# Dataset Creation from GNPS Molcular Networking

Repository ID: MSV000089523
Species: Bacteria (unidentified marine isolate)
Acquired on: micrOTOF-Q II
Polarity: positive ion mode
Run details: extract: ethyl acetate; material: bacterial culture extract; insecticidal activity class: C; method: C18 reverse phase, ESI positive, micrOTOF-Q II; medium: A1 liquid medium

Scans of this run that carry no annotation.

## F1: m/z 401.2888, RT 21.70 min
mz,intensity
95.0820,30
97.0223,16
99.0505,8
109.0310,27
109.1072,5
296.2937,100
297.2997,28
298.2872,9
299.3015,4
366.2741,4
382.2389,5
383.2770,95
384.2771,20
399.3359,8

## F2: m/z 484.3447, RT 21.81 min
mz,intensity
103.0452,81
295.1642,100
297.1423,73
323.1158,57
341.1743,61
350.1068,46
353.1265,54
358.0780,51
365.3011,49
381.2715,41
467.0764,49
467.3234,49
469.3147,43
482.3043,61

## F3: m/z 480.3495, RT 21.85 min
mz,intensity
109.0637,66
146.0546,36
270.0309,43
319.2179,40
330.2271,41
345.2347,37
415.2534,100
421.1119,34
444.3036,37
452.1628,34
456.1105,52
460.2994,39
478.2230,48
480.3505,61

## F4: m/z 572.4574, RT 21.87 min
mz,intensity
105.0724,89
133.0835,50
268.1428,49
282.1821,53
283.2689,100
284.2605,86
317.1386,55
399.2018,64
459.3199,50
461.2705,46
512.4084,56
552.0501,47
557.3355,52
570.3859,64

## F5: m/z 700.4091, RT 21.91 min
mz,intensity
97.0211,5
109.0276,7
111.0387,5
123.1189,4
333.2444,4
351.2617,4
369.2574,43
370.2538,10
387.2711,100
388.2777,22
389.2590,4
503.3167,13
504.3212,4
698.3361,4

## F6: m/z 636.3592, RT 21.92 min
mz,intensity
101.0556,82
102.0561,24
301.1618,100
315.1979,24
319.1739,65
320.1985,18
323.1235,53
337.1870,21
401.2115,61
403.1147,21
403.2351,18
419.2268,38
502.2710,18
633.3946,23

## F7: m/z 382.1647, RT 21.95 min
mz,intensity
122.1110,11
127.0318,14
267.1959,21
268.1522,11
280.1396,19
308.1902,63
320.1866,100
321.2058,21
324.3257,92
354.1707,27
355.1898,10
362.2147,10
380.1567,12
380.2586,15

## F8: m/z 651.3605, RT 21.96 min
mz,intensity
107.0798,5
270.0220,12
335.2231,6
337.1774,100
338.1815,23
339.2060,4
359.1531,13
373.2368,18
374.2441,8
383.2830,4
538.4688,4
649.2910,7
649.3868,9
649.5424,4

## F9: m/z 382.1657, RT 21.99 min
mz,intensity
109.1108,12
127.0426,9
267.1943,35
268.1955,10
308.1872,46
320.1873,100
321.0243,10
321.2076,16
324.3271,31
339.1717,11
349.2527,17
354.1735,33
365.2569,10
382.1611,16

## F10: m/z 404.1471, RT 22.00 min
mz,intensity
105.0608,13
113.0561,8
117.0656,11
153.0641,9
257.0152,7
270.0749,12
288.0887,12
296.9946,7
329.2401,7
330.0630,8
353.2133,13
359.1195,7
389.2248,8
404.1507,100

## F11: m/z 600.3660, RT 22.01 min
mz,intensity
320.1627,4
341.3067,9
348.1622,7
554.3614,7
562.3354,6
564.3539,7
566.3114,4
580.3434,8
581.3542,4
582.3524,71
583.3574,15
584.3658,10
598.3464,46
600.3666,100

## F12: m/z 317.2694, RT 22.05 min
mz,intensity
95.0790,42
97.0218,29
97.1042,34
100.0182,30
105.0634,30
115.0447,30
123.0203,28
131.0927,32
269.1900,54
284.0819,36
299.2491,38
300.2495,28
303.1158,33
315.1912,100

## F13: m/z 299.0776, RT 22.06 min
mz,intensity
64.0420,19
107.9599,34
113.0513,28
115.0234,100
123.0700,18
253.0819,34
255.1022,28
256.0385,24
259.9930,30
280.1168,21
282.1234,23
282.2826,34
283.2991,18
297.0957,53

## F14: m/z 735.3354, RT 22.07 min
mz,intensity
291.2325,9
328.0937,9
338.0828,10
349.2371,12
419.2363,16
515.3208,21
677.3708,100
678.3768,48
699.3669,13
715.5273,24
716.5359,21
732.5431,55
733.5464,59
735.3342,54

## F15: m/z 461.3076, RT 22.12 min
mz,intensity
103.0371,11
104.0646,12
257.1879,12
295.1494,12
299.2637,100
300.2574,49
328.1406,11
397.0963,16
415.0973,13
419.2530,12
427.3022,27
442.3044,12
459.3008,20
461.3046,43

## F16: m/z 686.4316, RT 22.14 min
mz,intensity
95.0811,3
97.0234,6
343.2851,4
379.2792,4
397.2953,27
398.2973,10
415.3053,100
416.3121,29
417.3114,6
476.2710,4
541.3345,12
542.3298,6
559.3474,10
560.3450,4

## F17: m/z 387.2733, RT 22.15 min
mz,intensity
124.0773,19
207.0457,12
252.0033,10
291.0609,13
297.1194,12
297.2715,10
324.3252,100
325.3267,42
326.3369,14
351.2306,12
369.2639,31
371.0738,10
385.2835,21
385.3925,23

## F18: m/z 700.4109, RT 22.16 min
mz,intensity
109.0275,3
109.0987,2
369.2625,26
370.2641,7
387.2733,100
388.2768,26
389.2726,5
503.3240,4
549.3251,3

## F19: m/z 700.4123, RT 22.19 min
mz,intensity
95.0813,2
97.0250,3
109.0279,4
109.1002,3
369.2631,25
370.2672,6
387.2730,100
388.2768,26
389.2794,4
503.3229,4
549.3295,2

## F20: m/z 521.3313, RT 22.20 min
mz,intensity
270.0876,23
288.0869,15
330.1181,12
344.0923,9
369.2599,100
370.2526,9
374.1065,8
387.2706,24
388.2802,9
404.1180,13
427.2672,8
489.3064,7
503.3069,8
519.3282,7

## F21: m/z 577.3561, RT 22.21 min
mz,intensity
95.0816,25
115.0374,16
116.0534,21
271.0961,14
349.0923,14
385.2197,17
397.2957,64
415.2974,100
416.3290,15
460.2220,15
481.3688,16
541.3373,83
542.3622,36
557.4388,15

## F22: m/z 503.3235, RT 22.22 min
mz,intensity
107.0899,2
107.9667,2
282.1137,2
300.0795,2
356.3247,3
364.1568,3
366.2062,3
369.2557,8
371.2082,2
397.2667,2
426.9846,2
456.2214,2
487.3362,5
501.3002,100

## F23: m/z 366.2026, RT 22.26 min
mz,intensity
105.0626,7
130.0389,7
275.0730,7
276.1875,13
277.2099,11
319.1830,9
324.3177,38
325.0825,9
348.2054,12
350.2280,7
352.1014,10
352.9273,7
364.1395,14
366.2051,100

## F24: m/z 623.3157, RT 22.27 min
mz,intensity
297.0801,13
301.1618,9
314.7014,7
316.1153,7
397.2195,11
399.1247,7
425.3316,9
459.3265,10
509.4703,20
543.1503,7
557.4561,7
607.3958,8
621.3149,10
623.3179,100

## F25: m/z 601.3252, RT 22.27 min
mz,intensity
328.0923,26
341.3042,83
353.1611,30
358.1387,33
383.2702,71
401.2985,54
402.2884,43
403.2611,40
421.2701,100
439.2797,25
445.2787,25
481.2952,48
482.2854,45
560.3342,32

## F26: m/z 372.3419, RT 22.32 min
mz,intensity
106.0803,65
127.0667,22
158.9568,18
281.1500,17
310.1752,22
311.2945,95
312.3091,28
324.3260,46
325.3206,59
339.1339,18
340.0589,20
355.0872,17
357.2296,24
370.3886,100

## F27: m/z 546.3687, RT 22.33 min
mz,intensity
105.0767,51
121.0985,29
198.1268,21
283.1694,47
320.1579,28
371.2233,45
387.0856,34
419.2277,24
423.2700,35
450.3654,23
459.2806,33
481.2552,22
504.3006,24
546.3704,100

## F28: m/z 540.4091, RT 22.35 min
mz,intensity
115.0712,43
284.1618,31
293.1999,36
309.2224,51
335.1326,28
403.2613,30
426.1030,47
465.3292,35
481.2964,57
523.3802,42
524.3606,50
525.3660,48
538.3303,47
540.4122,100

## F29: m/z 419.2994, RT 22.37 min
mz,intensity
111.9838,15
126.0472,15
129.0165,15
148.0997,16
252.0792,16
274.0579,16
277.2275,22
291.1310,15
295.2316,24
302.1036,100
348.0156,19
371.0905,18
417.3403,19
417.7960,17

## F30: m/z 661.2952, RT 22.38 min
mz,intensity
135.0859,8
279.2082,7
287.1449,11
306.2355,8
341.2016,9
408.2117,7
447.2160,8
459.3219,12
487.3326,7
505.2998,7
603.3289,100
603.5139,7
604.3393,21
661.2974,15

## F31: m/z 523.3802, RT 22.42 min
mz,intensity
133.0997,39
277.0875,27
282.1075,31
283.1691,33
315.1872,26
327.1884,33
330.8857,28
335.2175,28
405.1140,36
422.2433,28
459.3192,49
460.9964,30
503.2139,36
521.2943,100

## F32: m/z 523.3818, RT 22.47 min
mz,intensity
111.0392,56
116.0668,97
275.1720,53
288.0675,60
323.1667,100
362.2145,54
371.2139,58
479.2158,55
483.2348,82
487.3166,58
503.3188,66
507.2958,57
508.2878,53
521.2950,93

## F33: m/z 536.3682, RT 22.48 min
mz,intensity
104.1042,20
117.0888,10
251.1656,6
442.2885,7
457.3523,12
458.3507,13
502.2495,7
503.1232,6
503.2415,7
518.3681,8
523.3889,12
533.3065,8
534.3416,10
536.3621,100

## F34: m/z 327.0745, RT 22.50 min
mz,intensity
98.9881,6
103.0750,4
105.0655,3
120.0712,3
152.0539,3
264.1924,3
266.1266,3
290.1563,3
293.2982,3
300.0649,3
309.1508,3
310.2060,4
311.3008,3
327.0757,100

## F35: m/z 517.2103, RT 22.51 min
mz,intensity
105.0672,22
108.0499,17
110.0545,25
131.0835,17
135.1134,17
265.0955,21
270.0687,54
286.1016,25
288.0863,100
289.1459,21
309.0442,17
344.0686,26
410.1757,20
459.2620,22

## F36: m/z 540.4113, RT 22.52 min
mz,intensity
99.0765,25
115.0743,27
117.0870,31
157.1211,39
291.2060,11
309.2219,18
331.2523,16
363.1611,7
448.0564,7
458.3512,7
523.3812,100
524.3837,16
525.3956,12
538.3101,8

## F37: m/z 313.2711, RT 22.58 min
mz,intensity
95.0795,14
96.0959,5
98.9825,15
117.1075,4
123.1227,4
259.1302,4
267.0786,3
269.1043,4
279.2243,4
284.0725,4
287.1333,4
297.2426,5
311.1849,5
313.2667,100

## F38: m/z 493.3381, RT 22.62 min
mz,intensity
95.0801,7
130.0372,10
190.1019,7
284.1023,9
299.1236,7
299.2556,100
313.2697,45
314.2708,13
317.2768,15
319.2653,7
339.2879,9
415.3202,12
423.3302,7
493.3348,17

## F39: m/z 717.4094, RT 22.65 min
mz,intensity
91.0508,12
133.0771,10
279.1815,13
311.2317,72
312.2292,20
313.2690,18
390.1899,11
407.1821,100
408.1736,23
518.2173,38
520.2117,10
665.4081,12
700.3646,12
715.4405,10

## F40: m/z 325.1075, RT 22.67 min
mz,intensity
98.9775,54
109.0635,52
123.0366,52
235.8192,52
263.2030,66
264.1938,62
277.1703,51
280.0987,68
284.1442,45
291.2223,100
306.1455,69
307.1004,49
309.1385,54
309.2611,56

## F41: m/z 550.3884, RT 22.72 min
mz,intensity
101.0495,32
107.9691,31
109.0951,34
119.0790,49
130.0409,31
299.2543,51
307.2045,34
340.1929,100
343.2353,35
424.1890,31
513.3433,35
515.2943,31
548.1174,38
548.3112,73

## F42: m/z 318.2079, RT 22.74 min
mz,intensity
95.0809,13
100.0671,8
118.0473,8
129.0674,8
252.1951,15
270.1937,41
271.1963,17
284.0835,14
299.2540,8
300.2006,100
301.2016,40
302.1999,10
316.1222,23
318.2122,16

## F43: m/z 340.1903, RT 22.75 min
mz,intensity
95.0771,9
97.0610,9
105.0656,9
133.1015,15
271.2399,8
296.2015,27
301.2140,9
303.2281,32
304.2362,15
305.2519,14
321.2481,18
322.2386,10
327.0410,14
340.1922,100

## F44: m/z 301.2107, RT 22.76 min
mz,intensity
91.0514,7
105.0635,12
106.0694,9
117.0712,8
136.0525,8
155.1030,6
188.1178,7
264.2229,6
267.1177,7
267.2147,6
285.0977,6
287.1002,6
289.9908,7
301.2138,100

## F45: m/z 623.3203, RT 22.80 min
mz,intensity
105.0641,5
107.0540,5
109.0964,8
282.0533,4
323.2282,4
353.2300,5
366.2122,8
393.3095,5
449.2504,5
453.2702,6
582.2026,5
621.2134,5
621.3392,8
623.3167,100

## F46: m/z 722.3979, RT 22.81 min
mz,intensity
101.0569,91
301.1623,100
383.2079,32
387.1911,82
401.2131,96
405.2127,45
487.2516,69
488.2632,34
505.2717,29
537.4911,31
551.5041,27
587.3149,60
592.4421,27
605.3074,49

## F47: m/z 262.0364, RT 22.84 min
mz,intensity
93.0575,3
103.0868,2
105.0391,2
109.0960,2
115.0528,39
116.0633,2
129.0546,2
130.0228,3
154.0753,2
159.0307,4
216.0327,2
244.0052,2
248.0120,2
262.0343,100

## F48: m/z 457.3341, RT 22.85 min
mz,intensity
105.0760,20
107.0896,19
119.0810,22
145.1023,19
287.1916,15
323.1947,18
375.3065,23
393.3107,82
394.3192,29
411.3264,100
412.3203,40
413.3317,22
455.3149,52
457.3409,77

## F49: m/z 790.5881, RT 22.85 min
mz,intensity
117.0928,9
273.1143,7
291.2237,10
366.1468,8
377.1598,9
479.3174,7
564.2233,12
582.4372,8
603.5333,12
605.5437,41
773.5598,13
774.5455,18
775.5421,10
790.5856,100

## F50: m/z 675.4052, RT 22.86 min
mz,intensity
105.0729,26
134.0891,9
163.0685,14
313.2808,40
314.2772,27
316.1129,12
331.2818,100
332.2851,38
401.3603,11
417.0888,10
501.2784,14
561.2990,10
639.3201,12
673.4163,23

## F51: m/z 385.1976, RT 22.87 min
mz,intensity
119.0798,4
120.1017,3
307.2019,4
319.0941,3
321.2170,4
324.3210,100
325.3307,17
338.1934,5
352.2235,3
367.0921,5
367.1823,5
383.1660,4
383.2964,5
385.1975,24

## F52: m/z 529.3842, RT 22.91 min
mz,intensity
95.0846,14
313.2818,13
319.2248,19
339.2861,79
340.3077,16
371.2336,21
393.2006,15
417.2347,17
435.3688,100
476.2886,14
510.4423,41
511.4630,15
526.3046,14
527.2985,22

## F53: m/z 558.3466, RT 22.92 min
mz,intensity
130.0582,93
137.0510,56
361.1594,49
385.1789,73
425.2510,49
437.3055,50
447.2663,50
466.2969,48
506.2976,73
510.2126,51
520.3110,61
555.4117,50
556.4274,100
558.3530,68

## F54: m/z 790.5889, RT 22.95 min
mz,intensity
117.0867,6
291.2018,12
349.2689,5
407.2974,8
454.1139,4
466.3415,6
492.1252,4
599.4428,5
600.4427,4
605.5480,25
677.3900,4
773.5491,11
774.5623,20
790.5934,100

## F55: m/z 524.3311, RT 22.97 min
mz,intensity
114.0877,7
270.0930,6
313.2727,100
314.2733,22
315.2822,11
330.1650,6
339.2820,13
350.0764,5
369.1957,5
392.2969,6
472.2815,4
505.3172,6
521.2776,5
522.3208,96

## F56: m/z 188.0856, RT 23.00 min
mz,intensity
95.0596,5
102.0409,100
103.0482,35
104.8481,3
115.0560,26
116.0582,12
129.0332,21
130.0379,54
131.0417,28

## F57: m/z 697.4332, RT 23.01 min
mz,intensity
103.0517,6
105.0688,100
106.0728,15
295.6909,5
299.2545,9
313.2719,5
354.2151,7
369.3001,5
375.2162,8
415.2988,12
445.2392,9
458.7746,5
694.4002,7
695.4169,6

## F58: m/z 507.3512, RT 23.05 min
mz,intensity
95.0824,8
97.0241,6
109.0259,6
109.1005,6
123.1131,2
127.0386,4
145.0564,3
271.2568,6
327.2924,6
397.2925,100
398.2971,17
399.2928,4
415.3043,35
416.3063,7

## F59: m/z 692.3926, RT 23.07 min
mz,intensity
399.3028,2
416.3027,2
417.3011,3
418.3108,3
529.3344,14
530.3342,3
690.8890,2
692.3907,100

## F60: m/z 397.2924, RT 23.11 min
mz,intensity
81.0610,43
95.0806,93
103.0501,42
109.0974,75
133.0952,68
311.3022,100
312.0515,54
323.2167,42
349.6812,65
366.3830,50
374.9461,62
379.3248,49
380.1450,42
380.3067,47

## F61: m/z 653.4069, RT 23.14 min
mz,intensity
103.0495,4
105.0677,100
106.0683,7
117.0854,4
121.0661,6
327.2839,21
328.2797,4
345.3037,4
373.2154,5
397.2888,13
401.2347,4
435.3077,4
471.3270,13
489.3423,5

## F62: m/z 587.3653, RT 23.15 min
mz,intensity
91.0470,7
101.0553,12
105.0709,100
106.0695,19
108.0422,8
277.1069,8
307.2159,8
327.1862,8
341.2170,9
373.2246,8
404.0865,8
439.2748,8
459.3212,14
578.9633,8

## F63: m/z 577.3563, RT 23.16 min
mz,intensity
95.0852,21
97.0253,33
118.0768,17
128.0424,34
157.0651,20
329.2262,18
391.3240,17
397.3041,100
398.3033,20
402.3125,17
415.3127,63
416.3079,21
439.2484,30
577.3535,20

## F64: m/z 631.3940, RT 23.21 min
mz,intensity
103.0481,3
105.0677,100
106.0700,17
121.0603,2
373.2030,4
445.2538,3
629.3422,5

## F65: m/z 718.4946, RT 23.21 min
mz,intensity
103.0361,12
131.0631,4
273.2405,4
309.2018,5
367.1756,3
401.2004,4
407.2915,4
418.3277,3
467.3436,4
561.3053,4
701.4731,20
702.4650,10
715.5858,3
718.4882,100

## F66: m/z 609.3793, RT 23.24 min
mz,intensity
103.0500,7
105.0672,100
106.0745,11
131.0723,3
147.0806,4
297.1728,2
327.1658,2
329.1896,2
373.2120,5
441.2578,2
497.2650,3

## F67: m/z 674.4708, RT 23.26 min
mz,intensity
103.0342,17
273.2407,4
323.1677,3
331.2754,4
353.2090,3
471.2589,4
517.2913,6
518.2922,3
611.4182,2
657.4418,27
658.4409,8
659.4517,6
672.4233,3
674.4658,100

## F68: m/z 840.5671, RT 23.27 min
mz,intensity
114.0597,14
311.3489,14
322.0858,13
393.2369,14
413.2947,12
415.2973,12
581.3303,12
660.4377,12
691.3821,100
707.3694,16
823.5568,16
824.5345,29
825.5383,13
840.5611,95

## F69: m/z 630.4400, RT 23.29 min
mz,intensity
103.0404,19
105.0667,29
117.0945,6
133.0800,5
273.2498,8
317.2658,5
323.1712,11
367.2060,5
429.2374,6
467.3475,8
473.2581,8
613.4078,32
614.4089,12
630.4424,100

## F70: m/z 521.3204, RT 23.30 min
mz,intensity
103.0506,7
105.0695,100
106.0704,16
107.0423,6
121.0594,9
133.0854,6
270.0799,15
288.0822,30
344.0714,7
373.2114,12
404.1190,5
433.2364,9
485.2836,5
493.2394,6

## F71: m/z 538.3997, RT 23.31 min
mz,intensity
105.0696,20
115.0727,26
338.2763,22
347.4088,19
361.1663,19
363.2330,19
392.2888,24
426.1073,24
457.3467,100
458.3434,41
494.2767,18
535.3167,31
536.1322,20
536.3727,72

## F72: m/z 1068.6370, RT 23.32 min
mz,intensity
105.0733,26
121.0571,9
389.0944,9
404.1381,13
411.1935,9
490.1624,9
691.3896,100
692.3822,26
693.3946,24
726.3121,11
748.9373,9
754.4363,9
821.5288,10
1068.6520,78

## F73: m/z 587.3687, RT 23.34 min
mz,intensity
103.0437,8
105.0684,100
106.0726,11
269.1496,3
323.1682,3
329.1892,2
373.2140,5
374.2160,2
429.2336,3
569.3881,6
570.3821,2

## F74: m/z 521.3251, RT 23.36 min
mz,intensity
91.0529,3
105.0690,100
106.0729,15
121.0634,8
269.1477,4
270.0721,7
288.0804,11
300.0829,4
313.2700,3
373.2143,4
374.2146,4
404.1353,3
445.2767,4
482.2253,3

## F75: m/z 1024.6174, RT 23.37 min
mz,intensity
89.0565,7
105.0730,29
106.0685,9
131.0842,10
133.0887,10
145.0601,5
147.0828,5
269.1443,5
270.0273,5
359.0637,6
359.1982,6
429.2177,5
468.3206,5
1024.6143,100

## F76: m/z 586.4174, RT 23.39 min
mz,intensity
103.0422,41
105.0676,100
106.0712,11
133.0821,5
273.2388,5
279.1413,5
323.1813,6
373.2160,6
383.2330,6
429.2355,23
430.2441,5
569.3901,46
570.4009,14
586.4193,91

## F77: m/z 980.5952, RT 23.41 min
mz,intensity
105.0660,31
106.0761,8
119.0929,9
327.1667,7
374.2177,8
399.1844,7
515.2643,8
539.2668,8
639.3132,13
685.7258,8
691.3887,19
755.4070,9
964.5652,21
980.5909,100

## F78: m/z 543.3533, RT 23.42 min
mz,intensity
103.0415,30
105.0688,100
106.0721,12
133.0855,5
147.0798,6
273.2396,6
295.1724,5
313.2114,10
339.1961,17
373.2144,6
385.2068,18
433.2214,5
525.3592,24
526.3645,7

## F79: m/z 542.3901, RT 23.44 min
mz,intensity
103.0436,26
105.0677,100
106.0736,7
133.0847,5
273.2437,6
295.1782,4
323.1657,6
339.2004,5
385.2088,12
386.2073,3
467.3522,4
525.3638,24
526.3654,7
542.3893,25

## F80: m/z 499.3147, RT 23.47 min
mz,intensity
103.0439,44
104.0405,9
105.0693,100
273.2376,14
295.1816,19
327.2827,44
341.1790,37
342.1827,14
383.2274,8
435.3126,9
481.3362,30
482.3518,21
483.3636,11
497.3438,18

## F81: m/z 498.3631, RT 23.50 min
mz,intensity
103.0402,100
104.0414,8
105.0700,36
295.1859,17
299.1529,9
323.1668,7
327.2935,20
341.1765,34
435.3237,7
437.3127,7
481.3357,42
482.3457,12
496.3886,10
498.3643,25

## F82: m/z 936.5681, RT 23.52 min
mz,intensity
105.0699,100
106.0660,16
133.0842,23
278.1674,16
315.9625,15
330.0991,15
348.9936,18
365.0526,17
372.1684,17
457.2171,16
599.3266,16
800.3095,18
921.5289,28
923.5470,26

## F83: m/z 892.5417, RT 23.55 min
mz,intensity
105.0644,100
121.0591,38
147.0685,42
353.2083,36
355.2086,36
417.2272,38
519.5273,34
522.1229,36
546.8264,35
641.5381,35
644.0936,36
651.3488,36
876.4911,73
877.5092,68

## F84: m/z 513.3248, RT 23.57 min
mz,intensity
103.0538,11
105.0700,100
106.0734,22
132.0575,13
134.0871,10
313.2608,15
328.2862,10
339.2855,82
340.2890,25
353.1625,10
397.1221,10
427.2391,11
478.2872,9
495.1943,11

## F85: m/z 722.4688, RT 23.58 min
mz,intensity
103.0434,18
285.1722,7
313.0961,17
355.1208,7
381.1256,7
386.7984,7
474.3149,9
537.4798,16
551.4786,8
592.3186,9
705.4658,9
719.4116,13
720.4004,24
722.4620,100

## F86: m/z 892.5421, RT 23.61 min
mz,intensity
103.0486,38
105.0726,100
106.0863,94
309.1917,39
315.1844,34
375.2065,40
431.1369,33
467.1985,35
495.3216,35
551.4720,43
685.1374,34
691.3777,33
877.5176,32
878.2650,50

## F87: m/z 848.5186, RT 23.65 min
mz,intensity
105.0675,100
106.0694,21
121.0609,9
129.0640,9
131.0805,8
299.2545,37
313.1190,7
314.2006,7
594.3527,10
682.5109,7
831.4878,13
832.4855,68
833.4838,27
848.5097,59

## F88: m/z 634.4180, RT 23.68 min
mz,intensity
103.0361,19
121.0619,5
277.2133,8
339.1059,5
367.1973,5
390.2003,6
435.2930,5
505.2624,17
519.1473,5
615.3874,5
617.3771,22
618.3716,8
631.3809,5
634.4202,100

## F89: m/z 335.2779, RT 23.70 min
mz,intensity
107.0763,72
111.0793,51
127.0560,53
262.1445,47
268.1223,58
272.0543,35
279.1182,49
280.1549,36
289.1567,88
299.1177,56
301.2090,78
317.2123,100
322.0988,33
333.2766,55

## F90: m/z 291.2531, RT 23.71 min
mz,intensity
105.0651,73
107.0342,73
109.0581,84
120.0950,80
122.0750,86
128.1144,94
131.1153,100
151.0996,94
260.1063,88
271.1319,61
289.2165,57

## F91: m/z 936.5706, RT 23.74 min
mz,intensity
103.0562,10
105.0715,100
106.0786,16
107.0718,13
329.1884,9
346.2309,13
373.2170,9
617.3576,20
618.3534,13
668.3599,12
909.8177,10
920.5228,29
921.5361,18
922.5424,9
